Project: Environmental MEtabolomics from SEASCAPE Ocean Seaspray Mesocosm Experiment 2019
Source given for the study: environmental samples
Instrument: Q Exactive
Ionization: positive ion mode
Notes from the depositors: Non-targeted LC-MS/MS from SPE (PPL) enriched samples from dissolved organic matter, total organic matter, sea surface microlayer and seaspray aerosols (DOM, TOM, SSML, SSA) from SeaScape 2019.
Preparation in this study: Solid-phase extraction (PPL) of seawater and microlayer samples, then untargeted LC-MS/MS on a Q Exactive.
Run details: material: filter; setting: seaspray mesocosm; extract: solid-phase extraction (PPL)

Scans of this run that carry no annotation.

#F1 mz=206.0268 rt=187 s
high [> 20 %] at m/z 151.992 153.000 206.027.
low [≤ 5 %] at m/z 109.010.

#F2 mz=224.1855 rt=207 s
high [> 20 %] at m/z 61.946 61.971 66.894 150.038 177.957 206.117.

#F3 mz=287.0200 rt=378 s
high [> 20 %] at m/z 108.044 156.011.
mid [5–20 %] at m/z 158.007.
low [≤ 5 %] at m/z 68.049 92.049 110.060 132.014 177.068 287.018.

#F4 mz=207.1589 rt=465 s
high [> 20 %] at m/z 149.023.
mid [5–20 %] at m/z 87.911 109.013 135.081 147.079 147.116 149.095 152.987 161.094 163.038 165.090 189.053 189.090 189.125.
low [≤ 5 %] at m/z 75.015 79.055 93.104 111.043 117.877 197.057.

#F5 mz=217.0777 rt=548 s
high [> 20 %] at m/z 217.077.
mid [5–20 %] at m/z 157.041.
low [≤ 5 %] at m/z 172.086.

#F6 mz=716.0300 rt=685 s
high [> 20 %] at m/z 293.073 295.088 402.997 404.992 439.961.
mid [5–20 %] at m/z 184.088 254.277 294.079 384.985 386.983 400.980 401.986 403.991 421.950.
low [≤ 5 %] at m/z 57.007 61.891 84.908 90.069 109.971 140.969 152.015 201.047 224.078 246.095 271.837 308.074 371.312 378.006 437.965 438.965 464.795 485.449 525.144 668.241.

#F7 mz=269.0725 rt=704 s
high [> 20 %] at m/z 269.072.
mid [5–20 %] at m/z 100.075 209.036 219.057.
low [≤ 5 %] at m/z 72.044.

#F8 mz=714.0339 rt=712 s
high [> 20 %] at m/z 295.088 402.994 419.997.
mid [5–20 %] at m/z 293.072 355.981 382.968 400.979 401.986 437.962 443.012.
low [≤ 5 %] at m/z 373.991 383.979 384.984 418.002.

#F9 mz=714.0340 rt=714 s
high [> 20 %] at m/z 295.088 402.994 419.997.
mid [5–20 %] at m/z 293.073 355.983 400.978 401.986 437.963.
low [≤ 5 %] at m/z 57.912 112.964 136.857 161.902 235.052 280.958 291.207 294.080 302.039 308.059 336.853 373.991 382.969 384.983 403.096 443.012 461.268 497.855.

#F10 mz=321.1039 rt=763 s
high [> 20 %] at m/z 321.104.
mid [5–20 %] at m/z 261.068 265.227.
low [≤ 5 %] at m/z 51.027 68.979 91.918 109.864 112.853 177.790 219.056 235.148 309.106.

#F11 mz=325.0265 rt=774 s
high [> 20 %] at m/z 297.031 315.042 317.021.
mid [5–20 %] at m/z 167.005 279.020 299.010.
low [≤ 5 %] at m/z 56.964 185.015 300.930 320.046.

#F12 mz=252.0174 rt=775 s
high [> 20 %] at m/z 229.001 230.999 247.012.
mid [5–20 %] at m/z 69.960 97.858 116.081 122.853 137.117 229.021.

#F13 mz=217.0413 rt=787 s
high [> 20 %] at m/z 66.972 79.079 82.900 104.060 142.018 158.202 171.116 190.950 193.109 217.042.

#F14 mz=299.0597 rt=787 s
high [> 20 %] at m/z 299.060.
mid [5–20 %] at m/z 73.088 87.990 118.134 152.097 159.080 159.144 164.121 255.820 270.146 277.738 279.836.

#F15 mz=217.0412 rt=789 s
high [> 20 %] at m/z 217.041.
mid [5–20 %] at m/z 59.917 66.883 78.900 85.032 106.925 111.922 129.069 157.101 161.096 171.116 172.086 175.110 185.018 189.126 199.110 207.023.

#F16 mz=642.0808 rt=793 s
high [> 20 %] at m/z 642.079.
mid [5–20 %] at m/z 365.002 367.017.
low [≤ 5 %] at m/z 219.056 228.093 277.075 349.008 366.006 368.020 369.023 383.012 384.018 385.028 386.033 390.032 565.044 579.015 580.025 623.057 640.065.

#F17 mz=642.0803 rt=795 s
high [> 20 %] at m/z 642.079.
mid [5–20 %] at m/z 365.002 367.017 384.018 385.027.
low [≤ 5 %] at m/z 56.009 75.945 101.050 123.992 171.998 185.795 195.765 219.056 220.184 228.091 248.039 259.110 303.797 305.772 338.842 346.990 349.004 366.005 368.020 383.013 386.029 387.000 390.032 396.051 462.933 492.359 507.601 547.029 565.038 623.054 640.062.

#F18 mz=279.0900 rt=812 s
high [> 20 %] at m/z 279.093.
mid [5–20 %] at m/z 219.057.
low [≤ 5 %] at m/z 220.060.

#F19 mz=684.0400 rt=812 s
high [> 20 %] at m/z 384.984 387.002 388.997 423.965.
mid [5–20 %] at m/z 228.093 277.077 367.982 368.989 370.987 385.990 387.999 405.957 422.971.
low [≤ 5 %] at m/z 60.944 119.012 122.133 123.907 125.104 134.093 146.030 204.845 240.763 244.795 359.028 366.972 369.987 425.880 446.978 500.164 646.311 664.764 666.478.

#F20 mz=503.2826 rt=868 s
high [> 20 %] at m/z 241.141 329.157 387.199 503.281.
mid [5–20 %] at m/z 285.130 343.171.
low [≤ 5 %] at m/z 86.086 89.915 137.875 149.990 183.097 346.956 395.983 403.229 442.160 457.307.

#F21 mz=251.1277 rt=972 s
high [> 20 %] at m/z 57.070 97.065 149.059 177.127 195.065 205.122 251.126.
mid [5–20 %] at m/z 81.069 103.891 107.085 121.101 122.071 125.059 135.043 149.024 149.131 153.070 159.116 163.112 186.792 187.111 190.099 191.106 193.049 223.154 233.116.
low [≤ 5 %] at m/z 59.049 67.994 132.077 135.116 139.098 167.043 199.024 229.778 232.277 233.035.

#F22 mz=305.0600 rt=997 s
high [> 20 %] at m/z 88.021 116.053 118.048.
mid [5–20 %] at m/z 90.017 305.060.
low [≤ 5 %] at m/z 117.056 187.011 189.004.

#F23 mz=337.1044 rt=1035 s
high [> 20 %] at m/z 337.103.
mid [5–20 %] at m/z 269.238.
low [≤ 5 %] at m/z 59.037 113.055 231.247.

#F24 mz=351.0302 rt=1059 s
high [> 20 %] at m/z 187.009 277.007.
mid [5–20 %] at m/z 52.025 61.025 61.090 63.028 84.984 136.173 142.916 154.030 192.979 196.186 219.836 295.019 309.682.

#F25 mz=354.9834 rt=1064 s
high [> 20 %] at m/z 116.053 225.976 291.039 354.984.
mid [5–20 %] at m/z 72.081 88.021 207.966 223.979.
low [≤ 5 %] at m/z 163.958 191.989 195.947 205.968 210.000 229.021 239.956 245.052 248.991 262.000 265.041 279.039 294.998 309.051 323.029.

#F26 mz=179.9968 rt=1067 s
high [> 20 %] at m/z 88.021 116.052.
mid [5–20 %] at m/z 179.997.

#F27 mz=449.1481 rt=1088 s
high [> 20 %] at m/z 260.992 337.023 393.087.
mid [5–20 %] at m/z 67.945 68.046 77.950 83.049 103.046 104.881 128.066 163.068 383.097 421.134 446.106.
low [≤ 5 %] at m/z 66.931 161.041.

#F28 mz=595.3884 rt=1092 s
high [> 20 %] at m/z 595.388.
mid [5–20 %] at m/z 80.891 149.993 177.007 219.176 223.011 235.857 244.206 245.799 260.052 375.300 376.215 377.219.
low [≤ 5 %] at m/z 74.097 74.101 78.897.

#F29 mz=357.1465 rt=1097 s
high [> 20 %] at m/z 357.146.
low [≤ 5 %] at m/z 62.972 63.060 74.097 75.913 104.899 152.021 194.220 222.796 230.225 300.305.

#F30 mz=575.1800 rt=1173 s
high [> 20 %] at m/z 106.065 107.068 132.044 133.048 162.052 163.056.
mid [5–20 %] at m/z 108.072 134.050 414.132 515.157.
low [≤ 5 %] at m/z 97.101 98.048 202.170 226.106 290.063 294.092 347.139 348.142 413.130.

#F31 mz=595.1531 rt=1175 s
high [> 20 %] at m/z 595.152.
mid [5–20 %] at m/z 76.004 160.146 170.059 316.717 408.127 443.003 534.981.

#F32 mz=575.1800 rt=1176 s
high [> 20 %] at m/z 106.065 107.068 132.044 133.048 162.052 163.056.
mid [5–20 %] at m/z 108.071 134.051 348.140 515.156.
low [≤ 5 %] at m/z 50.031 82.952 95.972 169.029 233.073 241.731 259.715 294.092 295.097 414.130 465.345 539.644.

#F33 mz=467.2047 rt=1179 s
high [> 20 %] at m/z 198.965 242.954 311.090 355.079 467.204.
low [≤ 5 %] at m/z 62.982 224.943 329.101 337.068.

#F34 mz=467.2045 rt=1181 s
high [> 20 %] at m/z 198.964 242.954 311.090 355.079 467.203.
low [≤ 5 %] at m/z 62.981 133.063 224.943 337.067.

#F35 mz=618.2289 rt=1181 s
high [> 20 %] at m/z 106.065 132.044 162.052 412.127.
mid [5–20 %] at m/z 293.002 293.089 346.134 513.151.
low [≤ 5 %] at m/z 52.968 56.078 66.091 172.115 207.229 271.946 313.388 532.056 553.984 564.261 596.896.

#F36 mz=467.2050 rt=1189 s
high [> 20 %] at m/z 198.965 242.954 311.090 355.080 467.204.
low [≤ 5 %] at m/z 62.982 216.974 224.944 395.240.

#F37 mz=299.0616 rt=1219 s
high [> 20 %] at m/z 58.969 88.121 101.979 116.883 120.990 122.071 140.995 161.095 162.128 206.133 244.148 253.159.

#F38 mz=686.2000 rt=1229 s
high [> 20 %] at m/z 91.057 167.055 225.043 239.095 299.062 359.028 360.028 361.026.
mid [5–20 %] at m/z 73.046 92.056 114.072 115.022 149.045 168.053 169.051 202.138 221.083 226.041 227.020 227.039 240.093 241.092 268.977 285.008 287.007 300.060 301.057 303.016 343.993 344.992 355.066 357.065 418.994 420.990 441.101.
low [≤ 5 %] at m/z 419.995.

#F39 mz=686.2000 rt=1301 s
high [> 20 %] at m/z 91.057 167.055 225.043 239.094 285.010 299.061 301.059 359.028 360.029 361.026.
mid [5–20 %] at m/z 73.046 92.056 93.053 114.073 149.044 168.055 169.052 226.044 227.021 227.039 240.095 241.091 286.009 287.006 300.061 303.018 304.018 305.016 341.016 342.994 343.996 344.992 355.069 356.070 357.066 420.995.

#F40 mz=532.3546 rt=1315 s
high [> 20 %] at m/z 319.110 375.172.
mid [5–20 %] at m/z 431.234.
low [≤ 5 %] at m/z 105.000 263.046.
